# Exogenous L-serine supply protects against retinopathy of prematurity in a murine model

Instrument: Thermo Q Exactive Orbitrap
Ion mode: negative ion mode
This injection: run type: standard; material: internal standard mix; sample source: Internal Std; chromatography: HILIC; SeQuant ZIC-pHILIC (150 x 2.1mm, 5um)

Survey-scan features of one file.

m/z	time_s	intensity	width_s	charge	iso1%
157.0585	400	6.7e3	15	-	-
499.1482	401	1.9e4	77	-	-
265.1468	401	1.8e4	80	-	-
162.0406	401	9.1e3	11	-	-
211.0804	401	8.4e3	8	-	-
85.0394	401	7.8e3	13	-	-
183.0102	401	7.6e3	46	-	-
258.1097	401	7.0e3	11	-	-
353.9548	401	6.6e3	14	-	-
248.1143	401	5.8e3	12	-	-
134.0457	403	1.7e4	53	-	-
69.9168	403	9.8e3	100	-	-
114.0183	403	9.8e3	23	-	-
134.0418	403	9.7e3	59	-	-
574.9230	403	8.0e3	8	-	-
235.0725	403	7.8e3	22	-	-
153.0290	403	7.4e3	20	-	-
72.9918	403	7.0e3	7	-	-
149.0342	404	8.9e3	69	-	-
187.2150	404	6.1e3	24	-	-
162.0294	405	1.2e4	104	-	-
279.2317	405	1.0e4	25	-	-
284.1253	405	7.9e3	15	-	-
353.9525	405	7.6e3	21	-	-
218.9749	405	7.2e3	20	-	-
125.0535	405	7.1e3	5	-	-
258.0984	405	7.0e3	31	-	-
280.1304	405	6.6e3	9	-	-
91.0445	405	5.6e3	12	-	-
119.0390	406	8.3e3	164	-	-
196.9353	406	5.5e3	7	-	-
100.6796	408	7.6e3	15	-	-
135.9695	408	7.2e3	15	-	-
310.0345	410	1.3e4	30	-	-
76.9809	410	7.8e3	75	-	-
462.3012	410	7.0e3	15	-	-
94.9629	412	2.4e4	23	-	-
107.0154	412	1.8e4	21	-	-
227.0345	412	7.0e3	8	-	-
135.0379	415	8.8e3	13	-	-
396.8638	415	7.4e3	28	-	-
304.9267	415	6.9e3	13	-	-
129.0178	416	3.6e4	16	-	-
107.0556	417	1.2e4	8	-	-
228.0990	417	7.6e3	19	-	-
126.0658	417	6.8e3	8	-	-
327.1897	419	1.1e4	35	-	-
204.9119	420	1.1e4	51	-	-
185.0648	420	5.7e3	7	-	-
125.0536	420	5.5e3	7	-	-
254.9054	421	1.1e4	48	-	-
257.2385	421	9.7e3	103	-	-
172.9152	421	8.0e3	80	-	-
147.0742	421	7.9e3	25	-	-
293.1783	421	7.3e3	24	-	-
462.3099	421	6.4e3	9	-	-
272.8820	421	6.2e3	27	-	-
198.9897	423	1.3e4	48	-	-
159.0080	423	9.2e3	56	-	-
192.9018	423	8.0e3	15	-	-
168.0804	423	7.0e3	21	-	-
233.9834	423	7.0e3	12	-	-
313.1633	424	2.5e4	117	-	-
513.1636	424	1.7e4	69	-	-
293.8899	424	1.6e4	32	-	-
207.0107	424	1.4e4	159	-	-
78.3843	424	1.1e4	38	-	-
88.4886	424	1.1e4	13	-	-
188.9379	424	9.2e3	71	-	-
195.9380	424	8.7e3	36	-	-
323.1675	424	8.6e3	17	-	-
168.9792	424	7.9e3	21	-	-
69.9167	424	7.8e3	70	-	-
334.9372	424	7.5e3	16	-	-
267.2318	424	7.4e3	52	-	-
471.1166	424	7.4e3	35	-	-
228.9305	424	7.3e3	23	-	-
335.9009	424	7.1e3	11	-	-
311.2942	424	6.8e3	20	-	-
684.1946	424	6.8e3	7	-	-
337.9050	424	6.0e3	7	-	-
110.0709	425	9.5e3	19	-	-
220.1775	425	7.2e3	20	-	-
126.0546	427	8.4e3	95	-	-
188.0199	427	7.7e3	39	-	-
148.0865	427	7.0e3	24	-	-
202.1084	427	6.6e3	12	-	-
235.0724	427	6.5e3	8	-	-
76.9564	427	6.1e3	33	-	-
214.8315	428	2.0e4	85	-	-
370.8674	428	1.1e4	64	-	-
273.1094	428	8.7e3	49	-	-
218.9749	428	7.9e3	16	-	-
129.0906	428	6.8e3	20	-	-
121.0280	429	1.5e4	20	-	-
93.0275	429	8.8e3	8	-	-
337.8968	429	6.7e3	17	-	-
299.1476	431	1.2e4	100	-	-
203.0753	431	9.1e3	40	-	-
239.0674	431	8.4e3	18	-	-
85.0394	431	8.3e3	30	-	-
96.0442	431	8.1e3	36	-	-
294.1097	431	8.0e3	20	-	-
236.0928	431	7.6e3	9	-	-
271.0939	431	7.2e3	25	-	-
174.0852	431	6.9e3	9	-	-
226.0915	431	6.3e3	26	-	-
163.1114	432	8.6e3	40	-	-
574.9005	432	7.2e3	9	-	-
462.3010	432	6.2e3	21	-	-
124.9899	433	1.0e4	9	-	-
190.0801	433	9.5e3	47	-	-
313.1741	433	8.9e3	36	-	-
86.0316	433	7.5e3	9	-	-
184.0695	433	5.7e3	14	-	-
232.1190	433	5.5e3	9	-	-
121.0280	434	1.5e4	7	-	-
207.8285	434	7.3e3	13	-	-
100.6806	437	5.7e3	16	-	-
214.0901	440	2.1e4	20	-	-
370.0449	440	1.0e4	12	-	-
216.8289	440	9.0e3	20	-	-
426.0407	440	7.9e3	9	-	-
134.0418	440	7.8e3	49	-	-
371.1857	441	2.5e4	16	-	-
347.0594	441	7.6e3	16	-	-
111.0379	441	6.7e3	10	-	-
186.0850	441	5.6e3	10	-	-
156.0738	442	3.0e4	16	-	-
114.0182	442	1.0e4	7	-	-
244.1191	442	8.5e3	49	-	-
150.0487	442	8.1e3	10	-	-
115.5767	442	7.2e3	65	-	-
156.0300	442	6.1e3	10	-	-
121.0280	444	1.6e4	10	-	-
135.0378	444	8.9e3	25	-	-
88.4882	444	8.7e3	33	-	-
284.1254	444	6.4e3	7	-	-
202.1084	444	5.6e3	10	-	-
208.0614	445	1.1e4	45	-	-
78.3839	445	1.0e4	26	-	-
123.0379	445	9.8e3	25	-	-
258.0984	445	9.3e3	33	-	-
256.0940	445	8.1e3	18	-	-
221.1030	445	7.7e3	28	-	-
178.0970	445	7.3e3	12	-	-
143.0811	445	7.1e3	18	-	-
135.0185	445	7.0e3	44	-	-
109.0599	445	7.0e3	40	-	-
191.0753	445	7.0e3	28	-	-
83.0375	445	6.4e3	33	-	-
629.2445	445	5.9e3	65	-	-
132.0827	445	5.9e3	14	-	-
119.0349	446	1.9e4	16	-	-
217.1081	446	1.1e4	6	-	-
84.7016	446	1.1e4	36	-	-
254.1036	446	1.0e4	32	-	-
827.9031	446	8.7e3	6	-	-
294.1098	446	8.6e3	22	-	-
203.0673	446	8.3e3	14	-	-
238.1085	446	7.9e3	9	-	-
147.0742	446	7.9e3	13	-	-
74.0234	446	7.4e3	13	-	-
211.0804	446	7.1e3	21	-	-
124.0582	446	7.1e3	36	-	-
271.1301	446	5.7e3	24	-	-
233.9833	446	5.5e3	13	-	-
107.0153	447	1.9e4	14	-	-
117.9273	447	1.5e4	131	-	-
78.3844	447	1.3e4	26	-	-
96.0316	447	1.1e4	33	-	-
205.1081	447	1.0e4	28	-	-
126.0658	447	9.7e3	21	-	-
162.0407	447	8.3e3	16	-	-
462.3081	447	8.3e3	18	-	-
231.0873	447	7.8e3	25	-	-
279.6673	447	7.4e3	46	-	-
88.4887	447	7.0e3	33	-	-
195.0873	447	6.6e3	29	-	-
84.7008	450	1.0e4	7	-	-
188.0644	450	9.2e3	44	-	-
238.0720	450	8.3e3	7	-	-
144.0188	450	7.9e3	18	-	-
93.0275	450	7.8e3	25	-	-
165.0404	450	7.8e3	8	-	-
241.1194	450	7.5e3	32	-	-
283.0300	450	7.2e3	13	-	-
103.0288	450	7.2e3	16	-	-
227.0925	450	7.0e3	40	-	-
83.0100	450	6.7e3	26	-	-
906.1135	450	6.2e3	58	-	-
228.0991	450	5.6e3	25	-	-
178.0801	451	7.6e3	20	-	-
139.0055	453	2.2e4	124	-	-
341.2051	453	7.6e3	23	-	-
94.0034	453	6.4e3	24	-	-
191.0183	453	5.8e3	16	-	-
267.2318	454	6.9e3	38	-	-
323.1674	454	6.6e3	47	-	-
201.1117	455	1.5e4	16	-	-
574.9036	455	6.4e3	9	-	-
86.0316	457	6.9e3	75	-	-
133.0443	458	1.8e4	13	-	-
301.9993	458	1.6e4	12	-	-
170.9954	458	1.2e4	11	-	-
293.1782	458	8.5e3	25	-	-
337.1832	458	7.6e3	65	-	-
337.9048	458	7.2e3	25	-	-
172.9275	458	7.0e3	27	-	-
150.0157	458	6.5e3	8	-	-
115.0387	458	6.2e3	16	-	-
308.0132	459	3.4e4	13	-	-
156.0296	459	1.7e4	13	-	-
121.0280	459	1.7e4	13	-	-
154.9890	459	6.4e3	14	-	-
76.9809	459	6.0e3	55	-	-
198.9789	462	1.6e4	13	-	-
353.2142	462	6.4e3	22	-	-
112.9842	464	5.5e3	129	-	-
116.9999	465	7.5e3	33	-	-
169.8481	466	3.4e4	10	-	-
80.9156	466	2.9e4	8	-	-
78.9176	466	2.7e4	8	-	-
178.8139	466	1.4e4	11	-	-
176.8158	466	1.2e4	8	-	-
334.9371	466	8.9e3	52	-	-
249.7807	466	6.8e3	8	-	-
153.0290	466	6.2e3	25	-	-
270.8794	466	5.5e3	15	-	-
108.0320	468	1.5e4	22	-	-
171.8462	468	1.0e4	8	-	-
347.0423	468	8.9e3	30	-	-
256.9132	468	6.7e3	18	-	-
332.8828	468	6.4e3	22	-	-
281.1143	468	6.4e3	8	-	-
167.8501	469	1.9e4	12	-	-
304.9267	469	7.4e3	80	-	-
76.9565	469	5.6e3	29	-	-
127.0750	471	3.0e4	15	-	-
152.0009	471	9.3e3	14	-	-
311.9004	471	9.1e3	61	-	-
135.0436	471	9.0e3	13	-	-
115.9382	471	5.9e3	23	-	-
179.0335	472	2.1e4	15	-	-
198.9897	472	1.2e4	60	-	-
163.1113	472	6.3e3	35	-	-
277.1435	472	5.9e3	23	-	-
121.0280	475	1.7e4	15	-	-
228.9305	475	8.6e3	31	-	-
358.8792	475	6.1e3	52	-	-
173.0647	476	7.0e3	30	-	-
311.2943	476	5.7e3	36	-	-
121.0280	479	1.7e4	8	-	-
471.1165	479	7.5e3	27	-	-
321.0999	479	7.3e3	44	-	-
164.0338	479	6.6e3	43	-	-
183.0102	479	6.4e3	63	-	-
297.1970	480	1.7e4	15	-	-
119.0391	480	7.4e3	31	-	-
124.0583	480	6.4e3	14	-	-
134.8647	480	6.1e3	25	-	-
136.8616	480	5.9e3	30	-	-
256.0940	480	5.6e3	25	-	-
136.0996	482	2.2e4	14	-	-
147.0298	482	1.6e4	18	-	-
132.0189	482	7.9e3	18	-	-
137.1322	482	6.5e3	15	-	-
244.0827	482	6.2e3	15	-	-
84.7009	483	6.7e3	19	-	-
130.0859	483	6.4e3	14	-	-
146.0457	484	9.6e3	11	-	-
176.0644	484	8.4e3	15	-	-
148.0694	484	7.5e3	23	-	-
135.0379	484	6.7e3	32	-	-
192.0764	484	6.6e3	45	-	-
163.0690	484	5.8e3	8	-	-
115.0387	484	5.5e3	45	-	-
107.0152	486	1.2e4	35	-	-
177.0955	486	9.6e3	22	-	-
195.0662	486	8.3e3	14	-	-
240.0990	486	7.9e3	79	-	-
168.0764	486	7.8e3	29	-	-
333.0507	486	7.5e3	12	-	-
268.0941	486	6.4e3	25	-	-
199.0975	486	6.1e3	7	-	-
99.0550	486	5.6e3	22	-	-
197.9962	486	5.6e3	34	-	-
106.0200	487	2.9e4	7	-	-
75.0075	487	1.2e4	16	-	-
227.0673	487	6.4e3	12	-	-
157.3124	487	5.5e3	101	-	-
94.9963	491	2.1e4	15	-	-
221.0293	491	1.9e4	113	-	-
370.8674	491	1.4e4	25	-	-
285.7983	491	6.4e3	8	-	-
257.9593	491	6.2e3	7	-	-
342.9966	491	6.1e3	23	-	-
199.0362	493	2.8e4	12	-	-
207.8285	493	1.2e4	49	-	-
122.9661	493	1.1e4	76	-	-
254.9055	493	1.1e4	27	-	-
172.9151	493	1.1e4	45	-	-
143.0349	494	1.2e4	31	-	-
228.9305	494	1.1e4	27	-	-
218.9749	494	1.0e4	60	-	-
207.0285	494	6.5e3	12	-	-
332.8828	494	6.2e3	24	-	-
135.9695	494	5.8e3	51	-	-
337.8969	494	5.5e3	8	-	-
132.8664	495	2.1e4	68	-	-
156.9535	495	1.7e4	52	-	-
197.9924	495	1.6e4	73	-	-
294.8871	495	1.0e4	123	-	-
195.9380	495	9.6e3	30	-	-
156.9501	495	7.0e3	72	-	-
221.7992	495	6.5e3	34	-	-
223.7969	495	6.2e3	23	-	-
134.9716	497	3.1e4	73	-	-
178.9822	497	2.4e4	111	-	-
188.9378	497	1.7e4	30	-	-
234.9310	497	1.7e4	29	-	-
176.9278	497	1.6e4	73	-	-
187.1073	497	1.4e4	85	-	-
159.0080	497	9.5e3	75	-	-
114.9003	497	7.9e3	39	-	-
244.9045	497	7.9e3	41	-	-
187.8650	497	7.0e3	19	-	-
274.8794	497	6.0e3	12	-	-
194.0081	497	5.9e3	11	-	-
156.9428	498	3.3e4	140	-	-
124.0059	498	2.8e4	68	-	-
198.8635	498	2.2e4	31	-	-
191.0183	498	2.0e4	19	-	-
204.9119	498	1.8e4	20	-	-
134.8632	498	1.3e4	34	-	-
327.1896	498	8.5e3	85	-	-
227.0344	498	7.7e3	51	-	-
192.9018	498	7.6e3	55	-	-
185.8668	498	7.3e3	20	-	-
250.9051	498	6.7e3	52	-	-
341.2052	498	6.0e3	24	-	-
300.9030	498	5.8e3	15	-	-
162.9585	499	1.7e4	75	-	-
188.0928	499	1.1e4	22	-	-
222.9135	499	6.9e3	22	-	-
226.1085	501	7.0e3	23	-	-
256.9131	501	6.3e3	19	-	-
293.1782	501	5.7e3	37	-	-
129.0179	502	3.1e4	14	-	-
172.9975	502	9.8e3	140	-	-
216.9204	502	9.8e3	27	-	-
78.3843	502	8.1e3	53	-	-
168.9791	502	7.8e3	67	-	-
245.0420	502	6.7e3	90	-	-
212.0564	502	5.5e3	9	-	-
94.9958	503	2.3e4	14	-	-
210.9124	503	1.6e4	30	-	-
283.0299	503	6.9e3	61	-	-
154.9807	503	5.9e3	70	-	-
188.9642	505	1.3e4	38	-	-
203.0812	505	1.3e4	15	-	-
186.1120	505	1.2e4	19	-	-
312.8977	505	6.9e3	34	-	-
175.0234	505	5.5e3	23	-	-
297.1970	507	9.9e3	7	-	-
172.9160	507	9.4e3	8	-	-
110.9743	507	6.4e3	9	-	-
134.0423	507	5.7e3	32	-	-
267.0989	507	5.5e3	48	-	-
313.8091	509	1.4e4	12	-	-
315.8074	509	1.2e4	11	-	-
224.9292	509	8.1e3	11	-	-
177.0956	509	8.0e3	12	-	-
333.0505	509	6.3e3	9	-	-
116.9999	509	5.5e3	34	-	-
144.0426	509	5.5e3	9	-	-
187.0960	510	3.7e4	12	-	-
186.9319	510	1.8e4	11	-	-
121.0280	510	1.5e4	5	-	-
105.0180	510	8.2e3	20	-	-
323.1673	510	6.2e3	23	-	-
137.1320	510	6.2e3	11	-	-
175.0417	510	6.1e3	34	-	-
133.0127	510	6.0e3	27	-	-
311.0685	512	3.6e4	12	-	-
139.9367	512	2.0e4	12	-	-
226.8718	512	1.5e4	14	-	-
217.8345	512	1.5e4	35	-	-
200.9104	512	1.4e4	11	-	-
111.9361	512	1.4e4	14	-	-
71.0126	513	2.5e4	11	-	-
226.8748	513	1.9e4	12	-	-
228.8700	513	1.4e4	11	-	-
314.1502	513	1.2e4	9	-	-
207.8639	513	1.0e4	18	-	-
313.1744	513	7.1e3	11	-	-
337.9048	513	6.2e3	16	-	-
337.8969	513	6.1e3	30	-	-
168.0036	513	5.9e3	96	-	-
106.0199	514	2.4e4	41	-	-
